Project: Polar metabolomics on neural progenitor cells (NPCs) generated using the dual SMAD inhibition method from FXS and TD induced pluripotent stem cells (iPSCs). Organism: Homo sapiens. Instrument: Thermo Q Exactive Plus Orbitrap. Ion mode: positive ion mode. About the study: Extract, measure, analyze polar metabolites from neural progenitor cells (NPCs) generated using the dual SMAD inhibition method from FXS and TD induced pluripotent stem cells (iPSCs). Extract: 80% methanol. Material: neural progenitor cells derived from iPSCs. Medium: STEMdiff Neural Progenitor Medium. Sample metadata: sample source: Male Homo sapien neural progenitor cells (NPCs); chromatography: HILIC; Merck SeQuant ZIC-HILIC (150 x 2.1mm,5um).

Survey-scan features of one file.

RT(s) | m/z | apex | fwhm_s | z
651 | 139.050 | 6.1e4 | 173 | -
651 | 544.235 | 5.1e4 | 7 | -
651 | 124.053 | 4.3e4 | 11 | -
651 | 284.295 | 4.0e4 | 32 | -
652 | 271.053 | 4.8e5 | 11 | -
652 | 231.061 | 1.1e5 | 10 | -
652 | 257.153 | 8.4e4 | 62 | -
652 | 259.021 | 6.1e4 | 7 | -
652 | 187.108 | 6.0e4 | 59 | -
652 | 178.098 | 4.9e4 | 62 | -
652 | 126.128 | 4.6e4 | 32 | -
652 | 137.025 | 3.7e4 | 9 | -
652 | 170.081 | 3.5e4 | 9 | -
654 | 232.170 | 4.6e4 | 49 | -
654 | 144.077 | 4.6e4 | 60 | -
654 | 120.056 | 4.1e4 | 10 | -
655 | 142.939 | 1.7e5 | 10 | -
655 | 138.066 | 1.4e5 | 197 | -
655 | 174.149 | 6.4e4 | 101 | -
655 | 244.024 | 6.0e4 | 7 | -
655 | 188.092 | 5.2e4 | 163 | -
655 | 202.997 | 5.2e4 | 7 | -
655 | 522.932 | 5.0e4 | 9 | -
657 | 547.972 | 5.5e5 | 13 | 1
657 | 506.958 | 4.9e5 | 13 | -
657 | 506.944 | 3.8e5 | 11 | 1
657 | 164.128 | 2.2e5 | 23 | -
657 | 444.031 | 1.9e5 | 39 | -
657 | 188.116 | 1.9e5 | 10 | -
657 | 530.034 | 1.9e5 | 11 | -
657 | 604.922 | 1.6e5 | 13 | -
657 | 528.942 | 1.4e5 | 13 | -
657 | 523.972 | 1.3e5 | 11 | -
657 | 626.904 | 9.5e4 | 11 | -
657 | 524.956 | 9.5e4 | 13 | -
657 | 566.925 | 7.6e4 | 7 | -
657 | 388.109 | 6.5e4 | 9 | -
657 | 561.969 | 6.1e4 | 9 | -
657 | 285.200 | 5.5e4 | 23 | -
657 | 212.085 | 5.1e4 | 89 | -
657 | 129.070 | 3.7e4 | 14 | -
658 | 267.174 | 1.5e5 | 117 | -
658 | 375.224 | 8.4e4 | 10 | -
658 | 190.050 | 5.9e4 | 135 | -
658 | 97.065 | 5.4e4 | 123 | -
658 | 362.211 | 5.0e4 | 56 | -
658 | 169.122 | 4.9e4 | 36 | -
658 | 82.066 | 4.5e4 | 34 | -
658 | 194.154 | 4.3e4 | 30 | -
660 | 142.061 | 5.0e4 | 42 | -
660 | 150.027 | 5.0e4 | 98 | -
660 | 569.953 | 4.2e4 | 7 | -
661 | 698.972 | 1.2e5 | 9 | -
661 | 429.012 | 7.7e4 | 6 | -
661 | 310.008 | 5.3e4 | 7 | -
661 | 173.129 | 5.2e4 | 86 | -
662 | 297.057 | 5.7e5 | 13 | 1
662 | 256.030 | 4.1e5 | 11 | 1
662 | 236.998 | 3.7e5 | 14 | -
662 | 354.007 | 1.7e5 | 11 | -
662 | 274.041 | 1.6e5 | 11 | -
662 | 278.012 | 1.2e5 | 14 | -
662 | 407.031 | 1.1e5 | 7 | -
662 | 321.075 | 5.8e4 | 9 | -
662 | 267.159 | 4.8e4 | 88 | -
662 | 198.113 | 4.6e4 | 37 | -
662 | 171.138 | 4.0e4 | 30 | -
662 | 130.123 | 3.9e4 | 16 | -
662 | 201.123 | 3.7e4 | 17 | -
662 | 289.980 | 3.6e4 | 6 | -
664 | 309.129 | 1.5e5 | 13 | -
664 | 243.026 | 7.3e4 | 13 | -
664 | 252.972 | 6.9e4 | 9 | -
664 | 410.958 | 6.2e4 | 7 | -
664 | 230.990 | 6.1e4 | 10 | -
664 | 83.050 | 4.8e4 | 13 | -
664 | 228.196 | 3.4e4 | 13 | -
665 | 264.071 | 2.1e5 | 13 | -
665 | 286.053 | 8.3e4 | 13 | -
665 | 127.039 | 5.6e4 | 20 | -
665 | 236.164 | 4.6e4 | 27 | -
665 | 99.044 | 3.8e4 | 11 | -
667 | 775.211 | 7.4e4 | 13 | -
667 | 164.107 | 5.4e4 | 22 | -
667 | 152.107 | 4.5e4 | 125 | -
667 | 576.982 | 3.9e4 | 6 | -
667 | 436.342 | 3.6e4 | 22 | -
668 | 400.970 | 2.6e5 | 16 | -
668 | 382.959 | 9.4e4 | 13 | -
668 | 460.950 | 9.3e4 | 19 | -
668 | 702.981 | 6.6e4 | 9 | -
668 | 482.932 | 5.6e4 | 20 | -
668 | 422.952 | 5.5e4 | 11 | -
668 | 241.216 | 4.8e4 | 83 | -
668 | 425.981 | 4.5e4 | 11 | -
668 | 340.019 | 4.3e4 | 11 | -
668 | 115.050 | 4.1e4 | 19 | -
668 | 325.143 | 3.6e4 | 13 | -
670 | 384.967 | 3.2e5 | 20 | -
670 | 386.061 | 1.4e5 | 13 | -
670 | 403.999 | 1.2e5 | 17 | -
670 | 378.959 | 5.7e4 | 17 | -
670 | 724.960 | 4.9e4 | 9 | -
670 | 236.149 | 4.8e4 | 53 | -
670 | 120.089 | 4.6e4 | 37 | -
670 | 207.138 | 3.7e4 | 13 | -
671 | 440.962 | 1.6e5 | 19 | -
671 | 161.129 | 1.4e5 | 17 | -
671 | 144.102 | 1.3e5 | 23 | -
671 | 406.949 | 8.2e4 | 24 | -
671 | 349.124 | 5.9e4 | 6 | -
671 | 167.118 | 5.2e4 | 66 | -
671 | 524.900 | 5.1e4 | 6 | -
671 | 113.060 | 4.0e4 | 19 | -
671 | 124.053 | 3.9e4 | 23 | -
671 | 109.065 | 3.5e4 | 17 | -
673 | 606.084 | 1.4e5 | 13 | -
673 | 127.050 | 5.1e4 | 91 | -
673 | 284.295 | 4.9e4 | 20 | -
673 | 122.060 | 4.8e4 | 99 | -
673 | 628.066 | 4.3e4 | 7 | -
673 | 123.051 | 3.5e4 | 14 | -
674 | 298.187 | 1.9e5 | 24 | -
674 | 121.076 | 5.4e4 | 128 | -
674 | 213.094 | 5.3e4 | 26 | -
674 | 166.123 | 4.0e4 | 22 | -
674 | 183.149 | 3.8e4 | 17 | -
675 | 505.960 | 1.2e5 | 16 | -
675 | 142.142 | 4.1e4 | 17 | -
675 | 213.148 | 3.5e4 | 11 | -
677 | 483.992 | 7.0e5 | 14 | 1
677 | 238.180 | 5.5e4 | 113 | -
677 | 603.938 | 5.0e4 | 7 | -
677 | 153.066 | 4.3e4 | 22 | -
677 | 270.315 | 4.2e4 | 10 | -
677 | 258.170 | 3.3e4 | 13 | -
678 | 505.976 | 1.3e5 | 14 | -
678 | 278.211 | 4.0e4 | 30 | -
680 | 353.003 | 8.6e4 | 14 | -
680 | 516.426 | 5.9e4 | 129 | -
680 | 169.086 | 4.4e4 | 39 | -
681 | 233.655 | 8.8e4 | 24 | -
681 | 115.054 | 4.5e4 | 7 | -
683 | 328.075 | 3.4e5 | 10 | -
683 | 351.151 | 3.3e5 | 11 | 1
683 | 263.087 | 1.7e5 | 11 | -
683 | 213.185 | 5.2e4 | 70 | -
683 | 131.053 | 4.1e4 | 16 | -
684 | 344.049 | 7.8e4 | 11 | -
684 | 143.118 | 5.0e4 | 138 | -
684 | 185.154 | 4.9e4 | 17 | -
684 | 151.112 | 3.9e4 | 24 | -
684 | 238.167 | 3.8e4 | 9 | -
685 | 223.154 | 4.2e4 | 14 | -
685 | 286.958 | 3.8e4 | 12 | -
687 | 169.122 | 5.8e4 | 50 | -
687 | 174.112 | 4.8e4 | 135 | -
687 | 159.100 | 3.6e4 | 7 | -
688 | 165.070 | 4.1e4 | 19 | -
688 | 133.086 | 3.6e4 | 7 | -
690 | 284.961 | 4.4e4 | 22 | -
690 | 436.342 | 4.3e4 | 22 | -
690 | 192.102 | 3.4e4 | 19 | -
690 | 285.200 | 3.4e4 | 16 | -
691 | 163.108 | 6.5e4 | 19 | -
691 | 188.129 | 5.8e4 | 96 | -
691 | 302.966 | 3.8e4 | 20 | -
693 | 181.122 | 5.5e4 | 69 | -
693 | 123.117 | 4.0e4 | 20 | -
693 | 208.170 | 3.5e4 | 22 | -
694 | 115.087 | 5.1e5 | 27 | -
694 | 446.084 | 2.7e5 | 10 | -
694 | 164.082 | 7.5e4 | 206 | -
694 | 204.007 | 4.9e4 | 65 | -
694 | 187.108 | 4.2e4 | 14 | -
696 | 369.249 | 4.2e5 | 23 | 1
696 | 185.129 | 3.1e5 | 23 | 2
696 | 262.907 | 1.4e5 | 73 | -
696 | 177.087 | 4.1e4 | 12 | -
696 | 111.075 | 3.9e4 | 32 | -
696 | 181.097 | 3.2e4 | 20 | -
697 | 144.077 | 4.9e4 | 68 | -
697 | 322.965 | 4.2e4 | 33 | -
697 | 115.050 | 3.9e4 | 23 | -
697 | 187.097 | 3.8e4 | 13 | -
698 | 306.075 | 2.3e5 | 12 | -
698 | 117.074 | 1.4e5 | 33 | -
700 | 142.948 | 6.4e5 | 79 | -
700 | 466.112 | 1.4e5 | 12 | -
700 | 183.975 | 5.4e4 | 72 | -
700 | 244.033 | 5.2e4 | 26 | -
700 | 120.056 | 5.1e4 | 70 | -
700 | 340.063 | 4.9e4 | 12 | -
700 | 99.067 | 4.5e4 | 50 | -
700 | 164.107 | 4.2e4 | 39 | -
700 | 226.180 | 3.9e4 | 16 | -
701 | 328.057 | 1.1e5 | 12 | -
703 | 161.082 | 4.7e4 | 23 | -
703 | 544.457 | 4.2e4 | 7 | -
703 | 399.144 | 3.7e4 | 23 | -
